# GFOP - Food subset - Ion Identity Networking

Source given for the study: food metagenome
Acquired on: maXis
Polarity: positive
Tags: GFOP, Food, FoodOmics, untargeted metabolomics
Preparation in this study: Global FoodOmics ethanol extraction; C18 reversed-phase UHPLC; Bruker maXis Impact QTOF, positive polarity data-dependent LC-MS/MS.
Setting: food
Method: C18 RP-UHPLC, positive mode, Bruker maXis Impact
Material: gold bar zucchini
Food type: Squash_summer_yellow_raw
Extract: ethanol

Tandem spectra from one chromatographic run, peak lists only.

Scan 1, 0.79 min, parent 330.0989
91.056[16]
92.057[4]
105.034[26]
134.060[10]
149.060[100]
150.065[5]
168.048[41]

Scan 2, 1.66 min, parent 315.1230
95.052[4]
105.035[50]
149.060[100]
150.062[11]

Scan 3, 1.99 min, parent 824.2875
107.050[10]
157.047[13]
185.042[3]
309.096[3]
319.099[7]
383.064[3]
425.142[100]
426.143[13]
427.149[2]
575.163[4]

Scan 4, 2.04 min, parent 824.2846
107.049[12]
157.047[15]
185.042[3]
309.093[3]
319.099[6]
383.065[2]
425.142[100]
426.146[15]
575.163[3]

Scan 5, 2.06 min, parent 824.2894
107.049[10]
157.047[12]
185.041[4]
309.096[2]
319.101[6]
383.064[2]
425.142[100]
426.145[15]
575.167[3]

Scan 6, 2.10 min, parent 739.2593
107.050[15]
157.044[10]
185.042[7]
319.099[10]
337.032[4]
337.105[100]
338.109[20]
339.110[4]
425.143[82]
426.146[18]
427.148[5]

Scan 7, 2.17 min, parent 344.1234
85.029[8]
98.976[18]
116.987[13]
117.090[17]
127.075[21]
134.997[9]
158.996[16]
163.077[17]
177.008[22]
185.078[21]
191.058[9]
203.051[25]
219.018[16]
237.029[31]
279.075[11]
301.126[100]
302.134[10]
335.101[27]

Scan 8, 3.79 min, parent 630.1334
136.075[14]
277.117[13]
303.050[38]
304.055[14]
325.027[25]
331.101[100]
334.064[21]
347.093[14]
395.032[15]
419.029[14]
476.077[14]

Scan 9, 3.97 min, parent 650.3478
89.061[9]
133.085[8]
157.135[6]
177.112[3]
298.212[5]
331.103[20]
332.103[6]
337.104[100]
338.039[3]
338.108[18]
339.047[4]
635.386[7]
647.157[67]
648.163[32]

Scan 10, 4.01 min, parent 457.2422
203.049[5]
277.181[5]
427.225[11]
428.236[3]
457.241[100]

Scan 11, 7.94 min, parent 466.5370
127.014[4]
155.010[4]
339.291[12]
340.290[6]
466.534[100]

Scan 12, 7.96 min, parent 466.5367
109.104[6]
127.014[4]
135.118[4]
149.130[7]
155.013[6]
163.147[4]
339.290[49]
340.293[17]
466.534[100]

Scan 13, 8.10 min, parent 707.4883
291.234[4]
365.136[8]
707.492[100]

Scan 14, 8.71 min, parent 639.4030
489.297[6]
533.322[5]
547.356[6]
581.364[30]
582.366[9]
621.398[4]
639.403[100]

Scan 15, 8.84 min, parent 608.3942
124.117[11]
127.016[7]
152.108[11]
155.011[8]
183.044[25]
226.146[36]
227.144[5]
239.239[8]
244.156[100]
245.160[16]
313.274[35]
314.275[10]
482.383[70]
483.388[32]
484.389[9]

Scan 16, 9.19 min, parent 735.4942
148.997[39]
184.073[67]
185.077[9]
337.107[100]
338.110[24]
465.242[6]
466.241[7]
587.506[18]
588.507[7]
589.502[9]
597.418[12]
598.409[7]
609.492[45]
610.501[11]
611.490[7]
613.522[14]
732.463[7]
735.499[34]

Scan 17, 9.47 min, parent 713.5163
95.086[4]
109.103[4]
183.042[4]
239.236[6]
261.222[3]
263.238[5]
306.283[3]
313.274[5]
327.292[4]
335.262[3]
337.277[3]
573.493[6]
575.506[100]
576.511[28]
587.507[35]
588.509[19]
589.514[5]
711.432[3]

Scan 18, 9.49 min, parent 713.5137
95.086[5]
109.101[4]
135.118[2]
183.042[4]
239.240[7]
261.223[5]
263.236[5]
306.280[4]
313.279[3]
327.292[5]
337.272[4]
573.489[7]
574.495[4]
575.506[100]
576.509[33]
587.507[38]
588.509[19]
589.509[5]

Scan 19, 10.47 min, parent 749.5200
148.999[100]
184.073[11]
335.259[25]
467.255[12]
575.507[17]
576.510[12]
601.524[12]
603.535[47]
604.540[19]
620.473[14]
621.486[14]
623.504[37]
624.507[20]
625.520[50]
626.521[16]
746.486[23]
747.491[21]
749.512[55]

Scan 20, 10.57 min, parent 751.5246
148.998[100]
167.008[9]
184.074[31]
335.260[6]
467.255[12]
469.273[5]
601.521[21]
602.527[9]
603.536[13]
604.545[8]
623.504[56]
624.508[22]
625.454[5]
625.519[29]
626.526[21]
627.530[7]
749.513[56]
751.529[43]

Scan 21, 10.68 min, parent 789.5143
95.088[3]
183.043[6]
184.074[31]
335.258[5]
337.274[6]
511.294[8]
512.288[3]
533.277[12]
534.279[3]
575.504[4]
576.503[3]
601.520[33]
602.527[15]
603.536[27]
604.539[10]
613.486[4]
787.541[9]
789.517[100]

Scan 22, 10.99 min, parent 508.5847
506.531[11]
508.584[100]

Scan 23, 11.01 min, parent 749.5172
148.998[100]
167.009[11]
183.042[15]
467.258[14]
575.503[26]
576.517[14]
601.528[23]
602.527[9]
603.537[34]
604.539[8]
621.490[14]
623.505[65]
624.507[31]
625.519[37]
626.521[17]
627.541[20]
747.500[17]
749.512[72]

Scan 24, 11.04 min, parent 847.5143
124.088[4]
149.000[5]
405.263[3]
551.370[3]
601.525[5]
602.448[3]
623.435[3]
677.380[3]
721.508[100]
722.509[40]
723.512[15]
724.521[3]
749.441[3]
843.565[4]
844.064[4]
844.530[5]
845.509[4]
847.517[76]

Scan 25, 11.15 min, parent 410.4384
172.176[2]
186.186[10]
228.236[2]
242.250[5]
410.439[100]

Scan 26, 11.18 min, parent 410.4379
158.155[10]
410.436[100]

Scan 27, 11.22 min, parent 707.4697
95.088[4]
109.104[5]
119.085[4]
121.104[8]
135.118[8]
147.117[4]
149.136[4]
161.133[5]
183.043[7]
247.208[14]
261.226[10]
321.245[10]
335.260[11]
578.520[7]
581.462[100]
582.464[41]
583.463[9]
637.486[4]

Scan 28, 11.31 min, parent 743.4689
109.102[2]
121.102[5]
135.118[2]
148.998[100]
167.008[6]
261.222[3]
465.240[18]
466.246[3]
483.252[4]
595.478[29]
596.482[17]
597.484[7]
617.459[87]
618.463[39]
619.465[9]
635.467[4]
636.473[3]
743.469[90]

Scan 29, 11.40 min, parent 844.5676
95.086[3]
121.100[3]
123.093[16]
124.088[100]
125.083[25]
126.068[3]
183.042[4]
261.224[4]
335.263[7]
595.396[2]
595.476[79]
596.481[35]
597.485[9]
599.504[3]

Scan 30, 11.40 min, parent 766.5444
109.101[5]
121.105[7]
135.120[8]
147.120[5]
159.118[4]
183.045[8]
184.073[5]
317.250[9]
335.260[18]
336.262[5]
373.279[11]
595.475[100]
596.480[51]
597.488[12]
637.481[5]
639.503[5]
643.534[16]
644.542[7]
